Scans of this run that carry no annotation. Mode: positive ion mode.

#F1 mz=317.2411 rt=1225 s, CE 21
102.1276 ... 999
140.8991 ... 95
161.9507 ... 92
260.8220 ... 92
171.9716 ... 90
51.9222 ... 80

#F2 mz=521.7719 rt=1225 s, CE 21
330.8451 ... 999
521.7721 ... 692
102.1277 ... 210
397.9741 ... 187
433.1666 ... 179
85.1029 ... 172
74.0206 ... 167
177.8503 ... 159
57.9754 ... 159

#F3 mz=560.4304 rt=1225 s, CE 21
170.1542 ... 999
76.9530 ... 432
88.1121 ... 378
166.8546 ... 377
339.6565 ... 376
346.8450 ... 374

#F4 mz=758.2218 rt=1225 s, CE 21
758.2212 ... 999
299.0610 ... 197
281.0511 ... 150
429.0888 ... 138
355.0695 ... 131
359.0285 ... 127
415.0363 ... 127
503.1068 ... 126
221.0848 ... 76
341.0177 ... 72
149.0447 ... 58
239.0935 ... 51
371.3466 ... 37
231.0669 ... 36
486.7747 ... 31
121.9849 ... 29
150.0819 ... 28
117.1012 ... 27

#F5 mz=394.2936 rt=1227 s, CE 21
209.1172 ... 999
150.0269 ... 965
394.2984 ... 964
149.0232 ... 499
139.8356 ... 407
357.3199 ... 395
60.0564 ... 394

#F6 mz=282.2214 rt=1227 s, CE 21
282.2218 ... 999
153.8129 ... 37
226.2444 ... 36
204.7996 ... 35
188.0130 ... 34

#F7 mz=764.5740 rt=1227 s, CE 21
102.1276 ... 999
764.5737 ... 362

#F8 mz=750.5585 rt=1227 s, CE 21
88.1120 ... 999
750.5580 ... 607

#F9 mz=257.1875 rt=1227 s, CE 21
257.1875 ... 999
195.0127 ... 26
194.0082 ... 9
52.9488 ... 9
96.1124 ... 8

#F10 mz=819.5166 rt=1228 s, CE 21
465.3205 ... 999
330.3759 ... 983
91.0514 ... 975
235.7388 ... 940
200.0759 ... 923
151.9103 ... 898

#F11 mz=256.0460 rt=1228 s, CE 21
256.0460 ... 999
194.0092 ... 569

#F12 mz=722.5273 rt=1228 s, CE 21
722.5265 ... 999
663.4530 ... 304
607.3906 ... 263
551.3274 ... 231
495.2656 ... 106
608.3943 ... 39
169.1236 ... 27
282.9616 ... 25
88.9282 ... 24
297.1562 ... 24
174.9097 ... 23
333.0854 ... 23
96.8610 ... 23

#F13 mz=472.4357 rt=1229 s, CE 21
102.1276 ... 999
235.1534 ... 359
248.7483 ... 345
69.9198 ... 333

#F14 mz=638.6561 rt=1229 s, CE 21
102.1277 ... 999
133.0725 ... 165
592.9477 ... 154
566.5692 ... 148
285.7999 ... 144
218.0212 ... 139
219.9246 ... 131
243.2386 ... 130
527.1912 ... 129

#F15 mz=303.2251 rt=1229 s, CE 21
102.1276 ... 999
88.1122 ... 137
134.9811 ... 86

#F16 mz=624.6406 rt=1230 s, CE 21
88.1120 ... 999
513.2563 ... 365
566.5700 ... 309
569.3184 ... 305
573.9025 ... 192
396.2087 ... 177
521.4457 ... 176
186.2242 ... 175

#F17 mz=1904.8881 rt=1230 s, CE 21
187.7991 ... 999
298.8831 ... 910
1680.6106 ... 885
1523.6442 ... 875
295.1140 ... 823

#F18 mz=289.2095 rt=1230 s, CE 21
88.1120 ... 999
58.9022 ... 116
172.2208 ... 100
178.9291 ... 98
143.9588 ... 91
256.0761 ... 88
62.8906 ... 85

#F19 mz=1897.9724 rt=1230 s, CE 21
175.8211 ... 999
841.2368 ... 879
1098.6970 ... 804
177.6227 ... 710

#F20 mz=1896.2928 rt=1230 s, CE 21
247.4451 ... 999
1416.6503 ... 939
856.8951 ... 829
777.2426 ... 805
210.6165 ... 791
221.4731 ... 772
692.6472 ... 771
202.2116 ... 757
157.4826 ... 757
1213.2039 ... 756
150.0446 ... 739

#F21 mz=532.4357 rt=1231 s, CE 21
142.1225 ... 999
215.7759 ... 238
222.2664 ... 219
203.1727 ... 199

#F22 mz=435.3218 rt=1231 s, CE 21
435.3253 ... 999
87.0415 ... 267
351.2955 ... 252
153.1413 ... 250
153.1255 ... 249
94.0793 ... 230

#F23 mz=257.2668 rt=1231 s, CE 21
257.2669 ... 999
195.0124 ... 36
196.0052 ... 20

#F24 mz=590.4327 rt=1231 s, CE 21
102.1278 ... 999
590.4326 ... 378
330.8446 ... 324
99.9114 ... 195
445.8283 ... 179
490.8610 ... 171
100.0739 ... 153
391.2321 ... 144

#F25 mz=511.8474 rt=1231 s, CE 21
327.2020 ... 999
469.8015 ... 774
350.0311 ... 655
89.0597 ... 570
249.1110 ... 550
64.9776 ... 481

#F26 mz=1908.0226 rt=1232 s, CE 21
401.4713 ... 999
259.3829 ... 906
226.8343 ... 902
164.9031 ... 875
496.2750 ... 867
151.8179 ... 799

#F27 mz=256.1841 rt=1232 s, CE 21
256.1840 ... 999
194.0092 ... 44
125.1073 ... 7
88.0756 ... 6

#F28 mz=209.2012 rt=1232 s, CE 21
209.2010 ... 999
149.0233 ... 39
167.0342 ... 8

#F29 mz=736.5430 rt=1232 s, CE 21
736.5419 ... 999
607.3903 ... 136
663.4516 ... 101
551.3276 ... 85
79.9274 ... 31
195.2115 ... 30
204.1539 ... 29
418.2514 ... 28
181.1246 ... 28
410.8205 ... 28
495.2663 ... 28
120.9910 ... 27
377.0251 ... 26
288.7827 ... 26
83.9221 ... 23

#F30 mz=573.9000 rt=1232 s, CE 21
199.9099 ... 999
93.0127 ... 905
78.8154 ... 884
118.2456 ... 858
127.6602 ... 835
92.7647 ... 822
114.8734 ... 822
90.5336 ... 766

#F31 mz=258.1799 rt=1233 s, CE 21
258.1787 ... 999
196.0041 ... 81
178.9569 ... 35
153.0818 ... 34
197.0960 ... 31
133.8618 ... 31

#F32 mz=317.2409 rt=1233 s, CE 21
102.1276 ... 999
294.8608 ... 92
86.0771 ... 86
56.9379 ... 81

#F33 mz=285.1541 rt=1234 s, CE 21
285.1541 ... 999
243.1067 ... 870
159.0131 ... 545
201.0600 ... 458
116.9662 ... 358
241.0914 ... 271
199.0439 ... 88
275.0676 ... 81

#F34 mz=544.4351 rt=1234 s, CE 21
477.4098 ... 999
158.9635 ... 910
274.8076 ... 815
133.1395 ... 771
151.8164 ... 765
498.2045 ... 761
433.3956 ... 759
164.8501 ... 711
170.9385 ... 678

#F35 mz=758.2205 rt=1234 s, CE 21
758.2214 ... 999
299.0617 ... 311
415.0363 ... 188
359.0292 ... 148
281.0512 ... 143
429.0892 ... 120
149.0451 ... 111
341.0184 ... 107
355.0695 ... 100
221.0848 ... 89
503.1090 ... 69
239.0948 ... 57
344.9758 ... 52
179.8728 ... 42
669.6490 ... 41
628.1676 ... 40
437.4096 ... 40
172.8201 ... 37

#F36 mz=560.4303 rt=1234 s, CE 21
170.1541 ... 999
158.9639 ... 499
296.2140 ... 432
395.8076 ... 332
246.9517 ... 325

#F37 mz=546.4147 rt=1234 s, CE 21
156.1382 ... 999
479.0227 ... 395
382.4347 ... 387
358.2101 ... 374
447.2650 ... 332
179.1490 ... 327
68.0178 ... 321

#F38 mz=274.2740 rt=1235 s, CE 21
274.2744 ... 999
177.0063 ... 64
114.0520 ... 58

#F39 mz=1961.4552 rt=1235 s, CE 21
203.0849 ... 999
919.9617 ... 398
1224.1323 ... 392
1472.7887 ... 388
207.1149 ... 370
165.9340 ... 366
377.8408 ... 344

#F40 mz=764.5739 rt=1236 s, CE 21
102.1277 ... 999
764.5738 ... 361

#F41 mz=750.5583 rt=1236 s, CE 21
88.1120 ... 999
750.5581 ... 579

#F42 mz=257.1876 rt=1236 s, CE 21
257.1875 ... 999
195.0125 ... 24
196.0052 ... 13
173.0284 ... 13
228.1753 ... 8
125.9109 ... 8
238.1714 ... 8
146.9989 ... 8
176.1522 ... 8

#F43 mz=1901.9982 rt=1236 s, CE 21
1623.9745 ... 999
1838.0756 ... 954
319.1446 ... 920
690.3882 ... 899
1302.7645 ... 872
237.2413 ... 857
564.1052 ... 832
308.2547 ... 830
729.6796 ... 808
260.1163 ... 803
618.8741 ... 798
538.5621 ... 796
299.8847 ... 795
542.7727 ... 791
194.8556 ... 782

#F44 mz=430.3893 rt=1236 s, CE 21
158.9640 ... 999
60.0809 ... 156
64.9775 ... 115
430.3906 ... 111
360.0296 ... 104
427.2454 ... 70
75.9801 ... 70

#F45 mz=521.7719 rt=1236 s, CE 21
330.8447 ... 999
521.7715 ... 781
102.1279 ... 229
162.0313 ... 217
127.0170 ... 208
104.8636 ... 199
91.1188 ... 180

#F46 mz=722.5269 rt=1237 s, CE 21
722.5261 ... 999
663.4523 ... 354
607.3907 ... 253
551.3285 ... 235
495.2647 ... 99
528.0682 ... 28
630.7543 ... 26
322.6952 ... 24
78.0131 ... 23
106.0316 ... 23
175.1126 ... 22
78.9521 ... 20

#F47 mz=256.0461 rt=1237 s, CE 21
256.0462 ... 999
194.0092 ... 681
125.1074 ... 106

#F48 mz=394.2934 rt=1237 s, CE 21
209.1173 ... 999
149.0234 ... 337
101.9308 ... 309
347.0844 ... 298
354.1131 ... 295
125.0556 ... 293
183.8791 ... 283
96.9189 ... 275
71.0589 ... 257
165.0839 ... 254

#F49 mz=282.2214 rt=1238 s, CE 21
282.2219 ... 999
60.9748 ... 44
101.8926 ... 43
267.2635 ... 42
196.9016 ... 39
63.9240 ... 39
155.8226 ... 37

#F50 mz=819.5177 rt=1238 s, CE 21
156.1743 ... 999
297.8589 ... 459
106.9626 ... 433
219.2323 ... 432
321.2466 ... 427
392.3951 ... 424
632.3077 ... 419

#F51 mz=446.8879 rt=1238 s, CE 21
174.9385 ... 999
52.8930 ... 726
156.0763 ... 686
333.8629 ... 660
119.9953 ... 659
310.0668 ... 652
149.0247 ... 624

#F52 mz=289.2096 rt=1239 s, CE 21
88.1120 ... 999
105.9773 ... 135
185.8148 ... 113
90.0145 ... 111
234.1798 ... 107

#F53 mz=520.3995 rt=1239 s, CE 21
328.8493 ... 999
511.6784 ... 933
119.0466 ... 823
74.0501 ... 813
209.7894 ... 794
390.0779 ... 752

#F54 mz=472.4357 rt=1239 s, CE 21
102.1279 ... 999
105.9013 ... 351
96.9827 ... 345
129.8247 ... 322
100.8818 ... 321

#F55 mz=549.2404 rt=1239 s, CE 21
344.8967 ... 999
166.1988 ... 652
191.9952 ... 636
213.0703 ... 576
245.9574 ... 574
331.2489 ... 554

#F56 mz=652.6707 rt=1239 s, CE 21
88.1120 ... 999
89.1155 ... 327
445.0295 ... 257
263.1797 ... 256
631.9256 ... 222
109.0176 ... 214
88.1092 ... 206
106.9486 ... 203

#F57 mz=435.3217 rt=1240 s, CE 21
435.3242 ... 999
163.8842 ... 367
81.0216 ... 363
190.1765 ... 336

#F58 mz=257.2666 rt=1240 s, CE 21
257.2668 ... 999
195.0125 ... 30
196.0050 ... 13
130.9818 ... 11

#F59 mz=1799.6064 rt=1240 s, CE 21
496.6826 ... 999
741.0751 ... 955
251.5681 ... 904
903.8622 ... 899
436.5294 ... 899
271.0283 ... 865
366.2984 ... 836
225.3462 ... 806

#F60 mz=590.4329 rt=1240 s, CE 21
102.1277 ... 999
330.8456 ... 368
590.4277 ... 266
271.2188 ... 138
344.9317 ... 137
184.2370 ... 132
234.7319 ... 128
318.2418 ... 127

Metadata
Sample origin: Homo sapiens; human cytomegalovirus
MS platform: Thermo Orbitrap Exploris 240
Sample: dose: 100 ug/mL; method: positive mode, reversed phase C18; material: cultured primary fibroblast cells; strain: primary human foreskin fibroblasts (HFF); treatment: HCMV infection with phosphonoacetic acid; time: 72 hours post infection
Project: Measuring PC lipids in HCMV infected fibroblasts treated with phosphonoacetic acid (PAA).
